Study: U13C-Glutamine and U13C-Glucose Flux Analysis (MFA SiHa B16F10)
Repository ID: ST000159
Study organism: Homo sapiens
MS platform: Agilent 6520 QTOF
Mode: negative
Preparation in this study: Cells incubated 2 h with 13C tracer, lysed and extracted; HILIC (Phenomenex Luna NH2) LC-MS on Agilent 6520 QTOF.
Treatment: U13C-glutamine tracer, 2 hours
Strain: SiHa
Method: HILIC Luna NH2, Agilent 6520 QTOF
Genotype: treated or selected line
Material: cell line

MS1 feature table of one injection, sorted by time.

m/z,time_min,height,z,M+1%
422.992,11.74,1.8e3,-,-
253.021,11.74,1.7e3,-,-
211.076,11.74,1.1e3,-,-
516.950,11.74,1.1e3,-,-
551.029,11.74,1.1e3,-,-
249.038,11.74,1.0e3,-,-
496.851,11.74,9.6e2,-,-
336.958,11.76,2.0e3,-,-
146.028,11.76,1.8e3,-,-
352.857,11.76,9.7e2,-,-
99.007,11.78,1.3e3,-,-
314.936,11.78,1.2e3,-,-
127.001,11.79,2.2e3,-,-
235.181,11.79,1.2e3,-,-
405.156,11.81,3.3e3,-,-
492.989,11.81,2.6e3,-,-
522.929,11.81,1.7e3,-,-
289.063,11.81,1.7e3,-,-
462.915,11.81,1.5e3,-,-
574.992,11.81,1.3e3,-,-
280.968,11.83,3.1e3,-,-
427.016,11.83,3.0e3,-,-
358.890,11.83,2.4e3,-,-
306.028,11.83,1.2e3,-,-
180.952,11.83,1.1e3,-,-
504.994,11.84,1.1e3,-,-
411.990,11.84,1.0e3,-,-
532.980,11.86,1.2e3,-,-
440.932,11.88,3.0e3,-,-
340.989,11.88,2.9e3,1,21
380.925,11.88,1.5e3,-,-
302.949,11.88,1.4e3,-,-
265.148,11.88,1.1e3,-,-
406.161,11.89,9.9e2,-,-
362.969,11.91,2.2e3,-,-
258.986,11.93,2.9e3,-,-
178.980,11.93,1.2e3,-,-
143.021,11.94,1.3e3,-,-
329.987,11.94,1.1e3,-,-
60.018,11.94,1.0e3,-,-
339.044,11.96,1.0e3,-,-
234.924,11.98,1.1e3,-,-
458.840,11.99,1.2e3,-,-
233.924,11.99,1.1e3,-,-
434.947,12.01,1.8e3,-,-
398.879,12.01,1.1e3,-,-
414.876,12.01,9.7e2,-,-
400.869,12.04,1.2e3,-,-
308.099,12.04,1.2e3,-,-
258.926,12.06,1.2e3,-,-
238.955,12.06,1.1e3,-,-
183.006,12.06,1.1e3,-,-
450.979,12.08,2.1e3,-,-
195.050,12.11,2.7e3,-,-
177.984,12.11,2.0e3,-,-
298.922,12.11,9.7e2,-,-
352.944,12.13,2.8e3,-,-
257.046,12.13,2.3e3,-,-
440.925,12.13,2.2e3,-,-
164.976,12.13,1.7e3,-,-
255.107,12.14,2.5e3,-,-
376.903,12.14,1.2e3,-,-
316.884,12.16,9.8e2,-,-
406.158,12.18,1.1e3,-,-
336.959,12.19,2.0e3,-,-
238.957,12.19,1.4e3,-,-
328.895,12.19,1.0e3,-,-
94.981,12.23,2.3e3,-,-
436.864,12.23,1.2e3,-,-
131.083,12.26,2.0e3,-,-
310.927,12.26,1.9e3,-,-
253.022,12.28,1.2e3,-,-
275.104,12.28,1.2e3,-,-
270.940,12.29,3.4e3,-,-
254.905,12.29,1.5e3,-,-
233.047,12.29,1.1e3,-,-
352.860,12.29,1.1e3,-,-
358.888,12.31,2.2e3,-,-
211.078,12.31,1.0e3,-,-
255.960,12.33,1.1e3,-,-
183.004,12.34,1.0e3,-,-
178.982,12.36,1.5e3,-,-
380.922,12.36,1.2e3,-,-
230.926,12.38,1.0e3,-,-
211.075,12.38,1.0e3,-,-
227.202,12.41,1.1e3,-,-
328.896,12.41,1.1e3,-,-
158.950,12.41,1.0e3,-,-
450.981,12.46,9.6e2,-,-
340.988,12.48,1.4e3,-,-
178.058,12.48,9.7e2,-,-
285.098,12.49,2.1e3,-,-
222.927,12.51,1.6e3,-,-
314.929,12.51,1.4e3,-,-
352.859,12.51,1.4e3,-,-
164.973,12.53,1.8e3,-,-
247.040,12.54,2.3e3,-,-
434.857,12.54,1.4e3,-,-
235.182,12.56,1.5e3,-,-
180.954,12.56,1.4e3,-,-
211.078,12.56,9.6e2,-,-
258.985,12.58,2.6e3,-,-
230.925,12.58,1.2e3,-,-
344.868,12.58,1.0e3,-,-
400.866,12.59,2.6e3,-,-
258.927,12.63,1.4e3,-,-
440.871,12.63,1.2e3,-,-
340.990,12.63,9.6e2,-,-
316.879,12.64,1.1e3,-,-
195.084,12.73,1.8e3,-,-
310.919,12.74,1.3e3,-,-
322.883,12.74,1.1e3,-,-
164.970,12.76,1.8e3,-,-
192.069,12.76,1.4e3,-,-
336.958,12.76,1.4e3,-,-
275.106,12.76,1.2e3,-,-
256.912,12.76,1.1e3,-,-
434.852,12.78,1.2e3,-,-
227.202,12.78,1.1e3,-,-
120.036,12.78,1.1e3,-,-
230.927,12.79,1.7e3,-,-
289.064,12.79,1.7e3,-,-
328.892,12.79,1.2e3,-,-
238.903,12.79,9.9e2,-,-
267.071,12.79,9.8e2,-,-
177.984,12.83,1.8e3,-,-
180.950,12.83,1.2e3,-,-
416.268,12.83,1.1e3,-,-
235.180,12.83,1.1e3,-,-
157.123,12.84,1.5e3,-,-
195.082,12.86,1.8e3,-,-
162.961,12.86,1.1e3,-,-
255.962,12.86,1.1e3,-,-
334.895,12.88,3.3e3,-,-
258.924,12.88,1.4e3,-,-
176.929,12.89,2.3e3,-,-
204.914,12.89,1.2e3,-,-
98.952,12.91,2.6e3,-,-
253.021,12.91,1.3e3,-,-
352.940,12.91,1.1e3,-,-
310.914,12.93,1.3e3,-,-
291.101,12.94,1.1e3,-,-
254.907,12.96,1.9e3,-,-
276.887,12.98,9.6e2,-,-
235.182,12.99,1.0e3,-,-
325.027,13.01,1.0e3,-,-
134.973,13.04,2.8e3,-,-
198.911,13.04,1.5e3,-,-
180.954,13.04,1.1e3,-,-
202.054,13.04,1.0e3,-,-
256.912,13.04,1.0e3,-,-
155.947,13.06,2.1e3,-,-
174.059,13.06,1.9e3,-,-
247.044,13.08,2.1e3,-,-
195.083,13.08,1.2e3,-,-
350.870,13.08,1.1e3,-,-
233.046,13.09,1.6e3,-,-
204.915,13.09,1.1e3,-,-
174.956,13.11,2.9e3,-,-
292.894,13.11,1.5e3,-,-
441.131,13.11,1.3e3,-,-
253.020,13.13,1.5e3,-,-
283.264,13.13,1.5e3,1,26
314.925,13.13,1.5e3,-,-
138.943,13.14,3.0e3,-,-
216.921,13.14,1.7e3,-,-
158.949,13.16,1.7e3,-,-
285.047,13.16,1.4e3,-,-
234.925,13.16,1.3e3,-,-
204.912,13.16,1.2e3,-,-
331.269,13.16,1.2e3,-,-
140.939,13.16,9.9e2,-,-
233.924,13.18,1.0e3,-,-
253.023,13.19,1.4e3,-,-
249.033,13.19,1.0e3,-,-
406.156,13.19,9.6e2,-,-
365.941,13.23,1.1e3,-,-
198.910,13.23,1.0e3,-,-
208.072,13.24,1.0e3,-,-
369.954,13.24,9.7e2,-,-
263.992,13.26,2.3e3,-,-
299.969,13.26,1.2e3,-,-
259.977,13.28,3.1e3,-,-
233.054,13.28,1.5e3,-,-
275.998,13.29,1.6e3,-,-
441.137,13.29,9.6e2,-,-
271.983,13.31,1.6e3,-,-
240.029,13.31,1.5e3,-,-
299.972,13.31,1.4e3,-,-
156.020,13.33,2.7e3,-,-
273.994,13.33,1.9e3,-,-
339.043,13.33,1.5e3,-,-
335.029,13.34,3.4e3,-,-
157.023,13.34,2.6e3,-,-
236.017,13.34,2.3e3,-,-
214.034,13.34,1.3e3,-,-
391.291,13.34,1.2e3,-,-
312.045,13.34,1.1e3,-,-
331.015,13.36,3.0e3,-,-
155.013,13.36,2.3e3,-,-
317.064,13.36,1.4e3,-,-
218.050,13.36,1.2e3,-,-
71.016,13.38,1.7e3,-,-
446.084,13.38,1.6e3,1,35
285.102,13.38,1.6e3,-,-
327.979,13.38,1.3e3,-,-
490.046,13.38,1.1e3,-,-
309.034,13.39,3.3e3,-,-
290.061,13.39,3.2e3,-,-
118.033,13.39,2.6e3,-,-
91.053,13.39,1.8e3,-,-
255.048,13.39,1.4e3,-,-
88.042,13.41,3.1e3,-,-
114.021,13.41,3.0e3,-,-
352.052,13.41,1.9e3,-,-
294.076,13.41,1.9e3,-,-
450.094,13.41,1.0e3,-,-
354.060,13.43,3.2e3,-,-
309.092,13.43,3.1e3,-,-
349.045,13.43,2.8e3,-,-
326.063,13.43,2.7e3,-,-
347.022,13.43,1.6e3,-,-
117.014,13.43,1.5e3,-,-
509.080,13.43,1.5e3,-,-
137.045,13.43,1.3e3,-,-
263.005,13.43,1.3e3,-,-
324.054,13.43,1.2e3,-,-
330.071,13.44,2.3e3,-,-
317.070,13.44,1.3e3,-,-
483.084,13.44,1.1e3,-,-
528.108,13.44,1.0e3,-,-
461.104,13.44,9.8e2,-,-
303.073,13.46,3.3e3,-,-
331.067,13.46,1.7e3,-,-
348.044,13.46,1.6e3,-,-
74.026,13.46,1.4e3,-,-
505.068,13.46,1.3e3,-,-
501.113,13.46,1.1e3,-,-
502.111,13.48,1.2e3,-,-
465.118,13.48,1.1e3,-,-
302.071,13.51,2.5e3,-,-
189.021,13.51,1.1e3,-,-
514.070,13.51,1.1e3,-,-
233.065,13.53,2.5e3,-,-
341.998,13.53,1.1e3,-,-
169.031,13.54,2.5e3,-,-
519.083,13.54,2.3e3,1,33
152.065,13.54,1.9e3,-,-
228.048,13.54,1.6e3,-,-
497.099,13.54,1.3e3,-,-
208.067,13.54,1.1e3,-,-
102.057,13.56,2.4e3,-,-
524.096,13.56,1.6e3,-,-
363.064,13.56,1.4e3,-,-
523.092,13.56,1.4e3,-,-
522.092,13.56,1.0e3,-,-
362.056,13.58,2.5e3,-,-
255.046,13.58,2.3e3,-,-
336.075,13.58,1.5e3,-,-
211.029,13.58,1.2e3,-,-
360.049,13.58,1.0e3,-,-
153.068,13.59,2.7e3,-,-
152.062,13.59,2.1e3,-,-
543.126,13.59,1.3e3,-,-
533.095,13.61,2.9e3,1,29
367.071,13.61,2.6e3,1,31
106.070,13.61,2.0e3,-,-
341.084,13.61,2.0e3,-,-
365.067,13.61,1.7e3,-,-
528.088,13.61,1.0e3,-,-
184.004,13.61,9.7e2,-,-
170.034,13.63,2.3e3,-,-
560.094,13.63,1.9e3,-,-
358.054,13.63,1.5e3,-,-
555.078,13.63,1.4e3,-,-
536.104,13.63,1.3e3,-,-
538.111,13.64,3.4e3,1,16
605.998,13.64,2.7e3,-,-
339.068,13.64,1.7e3,-,-
365.062,13.64,1.6e3,-,-
380.033,13.64,1.0e3,-,-
283.264,13.66,2.6e3,-,-
347.015,13.66,1.4e3,-,-
172.041,13.68,1.6e3,-,-
347.010,13.68,1.4e3,-,-
345.023,13.68,1.2e3,-,-
541.115,13.68,1.2e3,-,-
263.007,13.68,9.8e2,-,-
404.054,13.69,1.2e3,-,-
346.090,13.69,1.1e3,-,-
285.997,13.71,1.3e3,-,-
279.007,13.73,3.0e3,-,-
189.018,13.73,1.3e3,-,-
341.995,13.73,1.1e3,-,-
279.009,13.74,2.7e3,-,-
273.992,13.74,2.5e3,1,19
831.137,13.74,1.5e3,1,46
368.991,13.76,1.0e3,-,-
313.986,13.76,9.9e2,-,-
208.021,13.78,2.8e3,-,-
836.154,13.78,1.8e3,1,30
858.131,13.79,1.0e3,-,-
853.118,13.79,1.0e3,1,50
271.100,13.81,1.6e3,-,-
263.007,13.81,1.2e3,-,-
319.002,13.83,1.1e3,-,-
277.009,13.84,1.1e3,-,-
193.053,13.86,1.6e3,-,-
198.964,13.86,1.4e3,-,-
684.082,13.89,2.3e3,1,33
192.072,13.89,1.2e3,-,-
150.934,13.89,1.1e3,-,-
432.262,13.89,1.0e3,-,-
249.034,13.89,1.0e3,-,-
160.061,13.89,9.7e2,-,-
243.042,13.91,2.9e3,-,-
98.952,13.91,2.6e3,-,-
285.046,13.91,1.3e3,-,-
134.973,13.94,2.3e3,-,-
138.942,13.94,2.3e3,-,-
706.041,13.94,1.7e3,-,-
724.073,13.94,1.3e3,1,35
233.051,13.96,2.1e3,-,-
208.068,13.96,1.3e3,-,-
216.920,13.96,1.3e3,-,-
167.082,13.96,1.1e3,-,-
124.964,13.96,1.0e3,-,-
202.055,13.98,1.0e3,-,-
405.157,14.01,2.0e3,-,-
228.932,14.01,1.7e3,-,-
195.045,14.03,1.3e3,-,-
211.077,14.03,1.3e3,-,-
196.994,14.06,1.6e3,-,-
173.106,14.06,1.5e3,-,-
289.062,14.06,1.5e3,-,-
204.913,14.06,1.2e3,-,-
177.038,14.08,1.8e3,-,-
263.004,14.08,1.4e3,-,-
475.302,14.08,1.1e3,-,-
285.047,14.09,1.2e3,-,-
433.289,14.11,1.3e3,1,40
275.105,14.13,1.4e3,-,-
441.132,14.13,1.3e3,-,-
255.025,14.13,9.6e2,-,-
325.023,14.14,1.6e3,-,-
192.069,14.14,1.3e3,-,-
254.906,14.14,1.3e3,-,-
173.109,14.14,9.9e2,-,-
176.930,14.16,1.8e3,-,-
432.263,14.16,1.2e3,-,-
208.071,14.18,1.4e3,-,-
232.063,14.18,1.1e3,-,-
260.024,14.18,1.0e3,-,-
233.047,14.21,2.1e3,-,-
196.994,14.21,1.5e3,-,-
473.288,14.21,1.2e3,-,-
174.058,14.23,1.8e3,-,-
271.097,14.23,1.7e3,-,-
214.916,14.23,1.1e3,-,-
475.296,14.23,1.1e3,-,-
416.268,14.24,1.4e3,-,-
233.924,14.26,2.8e3,-,-
254.905,14.26,1.0e3,-,-
247.045,14.28,2.4e3,-,-
294.899,14.28,1.5e3,-,-
288.910,14.28,1.3e3,-,-
234.924,14.29,2.2e3,-,-
208.069,14.29,1.2e3,-,-
293.889,14.29,1.0e3,-,-
265.149,14.31,1.8e3,-,-
249.038,14.31,1.3e3,-,-
449.286,14.36,1.2e3,-,-
196.931,14.41,1.5e3,-,-
249.033,14.41,1.1e3,-,-
195.049,14.43,1.8e3,-,-
133.051,14.43,1.0e3,-,-
178.975,14.44,1.0e3,-,-
214.932,14.46,1.4e3,-,-
193.053,14.46,1.0e3,-,-
118.954,14.48,1.4e3,-,-
210.932,14.48,1.2e3,-,-
328.165,14.48,9.9e2,-,-
399.985,14.49,1.1e3,1,29
449.107,14.51,1.5e3,-,-
425.145,14.51,1.1e3,-,-
348.887,14.51,1.0e3,-,-
123.993,14.53,3.0e3,-,-
152.013,14.53,2.8e3,-,-
644.178,14.53,2.7e3,1,26
358.110,14.53,2.3e3,-,-
358.014,14.53,1.7e3,-,-
94.981,14.53,1.5e3,-,-
443.108,14.53,1.3e3,-,-
278.936,14.53,1.2e3,-,-
242.947,14.53,1.0e3,-,-
173.108,14.53,9.9e2,-,-
548.191,14.54,1.7e3,-,-
297.106,14.54,1.3e3,-,-
208.073,14.54,1.0e3,-,-
280.039,14.56,2.8e3,-,-
